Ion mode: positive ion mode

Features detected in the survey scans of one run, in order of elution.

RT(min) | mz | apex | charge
12.25 | 114.071 | 1.2e1 | -
12.28 | 139.992 | 7.9e1 | -
12.28 | 165.991 | 3.6e1 | -
12.28 | 112.518 | 3.3e1 | -
12.28 | 125.980 | 2.2e1 | -
12.28 | 117.955 | 1.8e1 | -
12.29 | 140.957 | 3.0e1 | -
12.29 | 145.953 | 2.7e1 | -
12.29 | 102.032 | 7.1e0 | -
12.29 | 302.899 | 4.1e0 | -
12.29 | 149.956 | 1.1e1 | -
12.29 | 114.965 | 6.1e0 | -
12.30 | 101.073 | 1.8e1 | -
12.30 | 471.293 | 8.7e0 | -
12.33 | 100.960 | 6.1e0 | -
12.35 | 182.971 | 8.2e1 | -
12.35 | 101.502 | 8.1e0 | -
12.35 | 272.892 | 6.1e0 | -
12.36 | 111.980 | 2.2e1 | -
12.36 | 156.986 | 2.2e1 | -
12.36 | 159.968 | 1.3e1 | -
12.36 | 110.517 | 6.8e0 | -
12.37 | 100.509 | 6.2e1 | -
12.37 | 113.018 | 3.6e1 | -
12.37 | 146.987 | 6.6e0 | -
12.38 | 138.972 | 1.8e1 | -
12.39 | 101.072 | 1.8e1 | -
12.40 | 241.890 | 4.0e1 | -
12.40 | 167.987 | 1.0e1 | -
12.40 | 108.959 | 1.7e1 | -
12.40 | 306.906 | 1.0e1 | -
12.40 | 109.957 | 5.1e0 | -
12.42 | 117.961 | 1.3e1 | -
12.43 | 155.974 | 1.0e1 | -
12.44 | 115.966 | 4.4e1 | -
12.44 | 165.993 | 3.4e1 | -
12.44 | 126.971 | 1.3e1 | -
12.45 | 145.956 | 2.9e1 | -
12.45 | 243.891 | 2.0e1 | -
12.45 | 196.001 | 1.6e1 | -
12.46 | 223.991 | 4.2e1 | -
12.46 | 128.966 | 1.9e1 | -
12.46 | 100.010 | 1.7e1 | -
12.46 | 435.815 | 4.1e0 | -
12.46 | 111.652 | 5.1e0 | -
12.46 | 413.273 | 4.1e0 | -
12.47 | 236.952 | 7.1e0 | -
12.47 | 249.937 | 4.6e0 | -
12.48 | 149.956 | 9.1e0 | -
12.49 | 149.986 | 2.0e1 | -
12.49 | 101.070 | 1.7e1 | -
12.49 | 108.024 | 1.1e1 | -
12.50 | 223.996 | 4.6e1 | -
12.50 | 159.979 | 1.1e1 | -
12.50 | 274.878 | 8.3e0 | -
12.50 | 455.241 | 7.1e0 | -
12.50 | 105.964 | 5.1e0 | -
12.51 | 114.079 | 8.7e0 | -
12.51 | 271.894 | 5.1e0 | -
12.52 | 137.970 | 3.0e1 | -
12.52 | 517.330 | 1.0e1 | -
12.53 | 114.019 | 1.5e1 | -
12.53 | 124.957 | 1.0e1 | -
12.53 | 201.968 | 4.1e0 | -
12.54 | 241.878 | 2.7e1 | -
12.54 | 109.971 | 6.1e0 | -
12.55 | 184.992 | 7.3e1 | -
12.55 | 165.995 | 3.4e1 | -
12.55 | 239.886 | 7.1e0 | -
12.55 | 495.389 | 6.1e0 | -
12.56 | 125.972 | 1.9e1 | -
12.56 | 102.124 | 3.0e0 | -
12.57 | 130.979 | 1.9e1 | -
12.57 | 108.966 | 1.4e1 | -
12.57 | 600.448 | 5.1e0 | -
12.58 | 111.979 | 1.9e1 | -
12.59 | 184.987 | 7.3e1 | -
12.60 | 128.953 | 3.0e1 | -
12.60 | 102.506 | 9.1e0 | -
12.60 | 433.212 | 8.1e0 | -
12.60 | 153.978 | 8.1e0 | -
12.61 | 110.019 | 5.5e1 | -
12.61 | 141.004 | 2.9e1 | -
12.61 | 512.413 | 2.3e1 | -
12.62 | 186.975 | 5.7e1 | -
12.62 | 223.994 | 5.0e1 | -
12.62 | 100.011 | 1.8e1 | -
12.62 | 163.986 | 1.4e1 | -
12.62 | 154.973 | 6.0e1 | -
12.62 | 301.151 | 3.2e1 | -
12.62 | 130.972 | 2.0e1 | -
12.62 | 172.987 | 7.1e0 | -
12.63 | 124.965 | 1.2e1 | -
12.63 | 246.893 | 5.1e0 | -
12.64 | 141.968 | 8.3e1 | -
12.64 | 101.069 | 2.3e1 | -
12.64 | 267.914 | 5.7e0 | -
12.64 | 295.898 | 5.1e0 | -
12.65 | 145.951 | 2.6e1 | -
12.65 | 138.973 | 1.8e1 | -
12.66 | 128.958 | 2.7e1 | -
12.68 | 167.990 | 9.3e0 | -
12.68 | 522.359 | 8.1e0 | -
12.68 | 102.134 | 3.0e0 | -
12.68 | 130.970 | 1.6e1 | -
12.69 | 180.969 | 5.1e0 | -
12.70 | 243.891 | 2.3e1 | -
12.70 | 451.368 | 1.4e1 | -
12.70 | 139.037 | 5.4e0 | -
12.71 | 158.965 | 5.3e1 | -
12.71 | 108.959 | 1.6e1 | -
12.71 | 112.958 | 9.1e0 | -
12.71 | 102.093 | 4.1e0 | -
12.72 | 140.999 | 3.9e1 | -
12.72 | 115.963 | 3.6e1 | -
12.72 | 473.354 | 3.5e1 | -
12.72 | 111.978 | 1.4e1 | -
12.73 | 144.986 | 1.8e1 | -
12.73 | 108.020 | 7.5e0 | -
12.74 | 143.966 | 6.2e1 | -
12.74 | 154.977 | 6.0e1 | -
12.74 | 186.973 | 5.2e1 | -
12.75 | 137.969 | 2.0e1 | -
12.75 | 112.969 | 1.2e1 | -
12.76 | 223.993 | 5.5e1 | -
12.78 | 125.972 | 2.4e1 | -
12.79 | 117.965 | 1.5e1 | -
12.79 | 243.891 | 2.9e1 | -
12.80 | 182.968 | 8.2e1 | -
12.80 | 128.956 | 2.2e1 | -
12.80 | 108.014 | 8.8e0 | -
12.80 | 261.930 | 3.0e0 | -
12.81 | 101.964 | 5.1e0 | -
12.82 | 112.522 | 3.3e1 | -
12.83 | 110.520 | 9.1e0 | -
12.83 | 213.909 | 7.1e0 | -
12.83 | 102.035 | 5.1e0 | -
12.84 | 188.978 | 9.1e0 | -
12.84 | 147.960 | 6.1e0 | -
12.85 | 429.318 | 5.4e1 | -
12.85 | 158.965 | 5.0e1 | -
12.85 | 101.509 | 1.5e1 | -
12.85 | 124.956 | 1.1e1 | -
12.87 | 149.989 | 1.7e1 | -
12.87 | 153.974 | 1.6e1 | -
12.87 | 163.990 | 1.4e1 | -
12.88 | 100.960 | 1.2e1 | -
12.89 | 184.992 | 7.6e1 | -
12.89 | 127.974 | 7.1e0 | -
12.90 | 110.511 | 6.1e0 | -
12.90 | 231.954 | 4.1e0 | -
12.91 | 140.955 | 2.5e1 | -
12.91 | 389.790 | 3.0e0 | -
12.94 | 113.967 | 6.1e1 | -
12.94 | 154.972 | 5.6e1 | -
12.94 | 100.012 | 1.9e1 | -
12.94 | 117.955 | 1.0e1 | -
12.94 | 113.514 | 5.1e0 | -
12.95 | 115.965 | 4.3e1 | -
12.95 | 138.978 | 2.1e1 | -
12.95 | 101.010 | 1.1e1 | -
12.95 | 112.962 | 9.1e0 | -
12.96 | 144.988 | 1.5e1 | -
12.97 | 182.974 | 9.1e1 | -
12.97 | 126.971 | 1.9e1 | -
12.97 | 163.990 | 1.6e1 | -
12.97 | 149.992 | 1.3e1 | -
12.97 | 228.228 | 7.1e0 | -
12.98 | 101.967 | 8.1e0 | -
12.98 | 319.278 | 7.1e0 | -
12.99 | 114.076 | 1.1e1 | -
12.99 | 102.095 | 4.1e0 | -
13.01 | 114.016 | 1.3e1 | -
13.01 | 158.002 | 5.1e0 | -
13.01 | 223.993 | 6.0e1 | -
13.01 | 158.964 | 5.2e1 | -
13.01 | 407.354 | 7.1e0 | -
13.01 | 109.966 | 6.1e0 | -
13.02 | 101.015 | 1.2e1 | -
13.03 | 100.952 | 7.1e0 | -
13.03 | 465.194 | 5.1e0 | -
13.04 | 140.958 | 2.7e1 | -
13.04 | 126.979 | 1.2e1 | -
13.04 | 109.024 | 9.1e0 | -
13.04 | 354.944 | 5.5e0 | -
13.05 | 195.996 | 2.2e1 | -
13.05 | 142.993 | 2.2e1 | -
13.05 | 178.995 | 1.8e1 | -
13.06 | 110.523 | 1.1e1 | -
13.06 | 155.966 | 1.1e1 | -
13.06 | 101.069 | 2.0e1 | -
13.07 | 110.020 | 5.0e1 | -
13.08 | 172.959 | 9.1e0 | -
13.09 | 140.953 | 3.5e1 | -
13.09 | 108.024 | 1.1e1 | -
13.10 | 245.871 | 1.1e1 | -
13.10 | 114.967 | 6.1e0 | -
13.10 | 111.920 | 4.1e0 | -
13.11 | 113.019 | 2.8e1 | -
13.11 | 100.011 | 1.9e1 | -
13.11 | 111.974 | 1.4e1 | -
13.12 | 186.982 | 5.2e1 | -
13.12 | 158.969 | 4.6e1 | -
13.12 | 165.986 | 3.2e1 | -
13.12 | 128.957 | 2.4e1 | -
13.12 | 176.951 | 7.1e0 | -
13.13 | 143.967 | 6.6e1 | -
13.14 | 138.970 | 1.2e1 | -
13.14 | 124.961 | 9.1e0 | -
13.14 | 102.033 | 4.1e0 | -
13.15 | 101.503 | 1.5e1 | -
13.16 | 154.977 | 5.6e1 | -
13.16 | 101.012 | 1.6e1 | -
13.17 | 223.993 | 5.8e1 | -
13.17 | 341.265 | 2.7e1 | -
13.17 | 125.973 | 1.9e1 | -
13.17 | 108.019 | 1.3e1 | -
13.17 | 114.015 | 1.1e1 | -
13.17 | 143.962 | 6.1e1 | -
13.17 | 113.016 | 3.7e1 | -
13.17 | 137.967 | 2.3e1 | -
13.17 | 580.552 | 4.1e0 | -
13.18 | 114.961 | 5.3e0 | -
13.20 | 182.971 | 9.0e1 | -
13.21 | 620.614 | 6.5e0 | -
13.22 | 239.903 | 5.1e0 | -
13.23 | 100.963 | 6.1e0 | -
13.23 | 165.990 | 3.7e1 | -
13.23 | 102.095 | 6.1e0 | -
13.24 | 108.961 | 1.7e1 | -
13.24 | 635.675 | 3.0e0 | -
13.25 | 114.020 | 9.1e0 | -
13.25 | 127.973 | 6.1e0 | -
13.25 | 388.797 | 4.1e0 | -
13.26 | 527.442 | 4.1e0 | -
13.27 | 101.964 | 1.0e1 | -
13.27 | 314.925 | 5.2e0 | -
13.28 | 110.022 | 4.2e1 | -
13.29 | 113.968 | 4.2e1 | -
13.29 | 112.520 | 3.7e1 | -
13.29 | 166.975 | 1.1e1 | -
13.30 | 139.989 | 9.3e1 | -
13.31 | 156.986 | 1.5e1 | -
13.31 | 282.909 | 8.0e0 | -
13.31 | 319.331 | 3.0e0 | -
13.31 | 397.823 | 3.0e0 | -
13.32 | 154.974 | 5.2e1 | -
13.32 | 460.379 | 5.3e0 | -
13.33 | 101.071 | 2.5e1 | -
13.33 | 117.958 | 1.4e1 | -
13.33 | 101.012 | 1.1e1 | -
13.33 | 622.668 | 8.1e0 | -
13.34 | 140.999 | 5.4e1 | -
13.34 | 113.964 | 4.4e1 | -
13.34 | 111.977 | 1.6e1 | -
13.34 | 143.967 | 7.0e1 | -
13.34 | 137.967 | 2.7e1 | -
13.35 | 241.889 | 3.0e1 | -
13.35 | 109.018 | 5.1e0 | -
13.35 | 112.089 | 5.1e0 | -
13.36 | 115.967 | 3.5e1 | -
13.36 | 101.504 | 1.3e1 | -
13.37 | 109.516 | 8.1e0 | -
13.38 | 128.959 | 2.1e1 | -
13.38 | 224.990 | 1.4e1 | -
13.38 | 113.517 | 8.1e0 | -
13.38 | 139.033 | 5.1e0 | -
13.38 | 103.963 | 4.1e0 | -
13.39 | 337.280 | 7.5e1 | -
13.39 | 102.035 | 8.1e0 | -
13.39 | 110.019 | 4.6e1 | -
13.39 | 158.969 | 3.8e1 | -
13.39 | 153.961 | 1.4e1 | -
13.39 | 124.965 | 1.3e1 | -
13.40 | 172.976 | 8.1e0 | -
13.41 | 174.959 | 1.1e1 | -
13.44 | 144.984 | 2.0e1 | -
13.44 | 111.367 | 3.0e0 | -
13.45 | 100.012 | 1.9e1 | -
13.45 | 284.920 | 1.8e1 | -
13.47 | 140.950 | 1.9e1 | -
13.47 | 164.000 | 1.0e1 | -
13.47 | 512.529 | 1.0e1 | -
13.48 | 524.536 | 7.1e0 | -
13.48 | 142.961 | 6.1e0 | -
13.48 | 102.022 | 5.1e0 | -
13.49 | 337.274 | 8.9e1 | -
13.49 | 141.981 | 6.9e1 | -
13.49 | 142.993 | 1.7e1 | -
13.49 | 413.259 | 7.1e0 | -
13.50 | 125.970 | 1.7e1 | -
13.50 | 313.916 | 1.9e1 | -
13.50 | 436.374 | 8.1e0 | -
13.50 | 637.645 | 4.1e0 | -
13.51 | 111.522 | 5.8e1 | -
13.51 | 161.977 | 9.0e0 | -
13.52 | 115.968 | 3.3e1 | -
13.52 | 531.258 | 2.3e1 | -
13.52 | 181.995 | 6.9e0 | -
13.53 | 568.567 | 9.1e0 | -
13.55 | 141.954 | 4.8e1 | -
13.55 | 450.415 | 1.1e1 | -
13.55 | 223.994 | 7.3e1 | -
13.55 | 244.900 | 1.2e1 | -
13.55 | 425.401 | 5.1e0 | -
13.56 | 111.520 | 6.1e1 | -
13.56 | 440.455 | 5.1e0 | -
13.57 | 144.988 | 2.0e1 | -
13.57 | 101.508 | 1.4e1 | -
13.57 | 124.961 | 1.2e1 | -
13.57 | 299.914 | 7.1e0 | -
13.58 | 113.968 | 3.7e1 | -
13.58 | 137.967 | 2.5e1 | -
13.58 | 518.432 | 6.1e0 | -
13.59 | 186.978 | 5.3e1 | -
13.59 | 128.958 | 1.7e1 | -
13.61 | 100.013 | 2.3e1 | -
13.61 | 207.019 | 8.1e0 | -
13.61 | 169.989 | 7.1e0 | -
13.61 | 596.613 | 1.0e1 | -
13.61 | 110.527 | 1.0e1 | -
13.62 | 158.965 | 2.8e1 | -
13.62 | 117.961 | 1.4e1 | -
13.62 | 100.955 | 8.2e0 | -
13.63 | 111.523 | 6.4e1 | -
13.64 | 443.338 | 1.9e1 | -
13.64 | 101.014 | 1.1e1 | -
13.64 | 494.464 | 7.1e0 | -
13.65 | 145.960 | 3.7e1 | -
13.65 | 112.518 | 3.1e1 | -
13.65 | 140.954 | 2.4e1 | -
13.65 | 108.958 | 1.3e1 | -
13.65 | 102.029 | 7.2e0 | -
13.65 | 336.329 | 6.0e0 | -
13.66 | 163.996 | 1.0e1 | -
13.67 | 552.524 | 1.3e1 | -
13.67 | 306.893 | 6.2e0 | -
13.67 | 271.909 | 5.1e0 | -
13.68 | 341.911 | 4.1e0 | -
13.69 | 158.960 | 2.8e1 | -
13.69 | 588.537 | 7.1e0 | -
13.69 | 101.968 | 5.1e0 | -
13.70 | 153.974 | 1.2e1 | -
13.70 | 207.013 | 5.1e0 | -
13.71 | 184.989 | 8.5e1 | -
13.71 | 112.521 | 4.5e1 | -
13.72 | 143.965 | 7.4e1 | -
13.72 | 137.971 | 3.1e1 | -
13.72 | 111.519 | 6.4e1 | -
13.72 | 570.539 | 1.3e1 | -
13.72 | 550.541 | 1.1e1 | -
13.72 | 486.468 | 4.1e0 | -
13.73 | 223.993 | 8.2e1 | -
13.73 | 140.958 | 2.2e1 | -
13.73 | 548.503 | 1.2e1 | -
13.74 | 115.968 | 3.4e1 | -
13.75 | 186.992 | 4.2e1 | -
13.75 | 114.080 | 1.0e1 | -
13.75 | 108.020 | 8.5e0 | -
13.77 | 101.505 | 1.1e1 | -
13.77 | 274.887 | 1.7e1 | -
13.77 | 341.256 | 9.1e0 | -
13.77 | 114.012 | 9.1e0 | -
13.78 | 125.970 | 2.0e1 | -
13.78 | 138.975 | 1.8e1 | -
13.78 | 524.354 | 1.2e1 | -
13.78 | 185.990 | 1.1e1 | -
13.79 | 100.509 | 8.3e1 | -
13.79 | 142.992 | 2.9e1 | -
13.79 | 137.966 | 2.2e1 | -
13.80 | 140.995 | 5.5e1 | -
13.80 | 101.011 | 9.2e0 | -
13.80 | 554.561 | 9.1e0 | -
13.81 | 243.884 | 3.7e1 | -
13.81 | 554.552 | 8.1e0 | -
13.81 | 927.254 | 8.1e0 | -
13.82 | 443.352 | 1.6e1 | -
13.83 | 102.038 | 6.1e0 | -
13.83 | 610.608 | 8.1e0 | -
13.83 | 570.577 | 6.1e0 | -
13.84 | 158.968 | 3.2e1 | -
13.84 | 286.907 | 1.0e1 | -
13.85 | 223.994 | 6.6e1 | -
13.85 | 113.963 | 2.8e1 | -
13.85 | 101.008 | 1.2e1 | -
13.86 | 108.024 | 9.5e0 | -
13.87 | 100.014 | 2.5e1 | -
13.87 | 707.473 | 1.2e1 | -
13.88 | 363.321 | 1.3e1 | -
13.88 | 534.500 | 9.1e0 | -
13.88 | 101.071 | 2.4e1 | -
13.88 | 751.499 | 1.1e1 | -
13.89 | 443.371 | 1.1e1 | -
13.89 | 588.557 | 9.1e0 | -
13.90 | 145.956 | 2.6e1 | -
13.91 | 498.476 | 1.0e1 | -
13.92 | 124.964 | 1.4e1 | -
13.92 | 639.163 | 9.1e0 | -
13.93 | 115.966 | 3.5e1 | -
13.93 | 284.914 | 1.7e1 | -
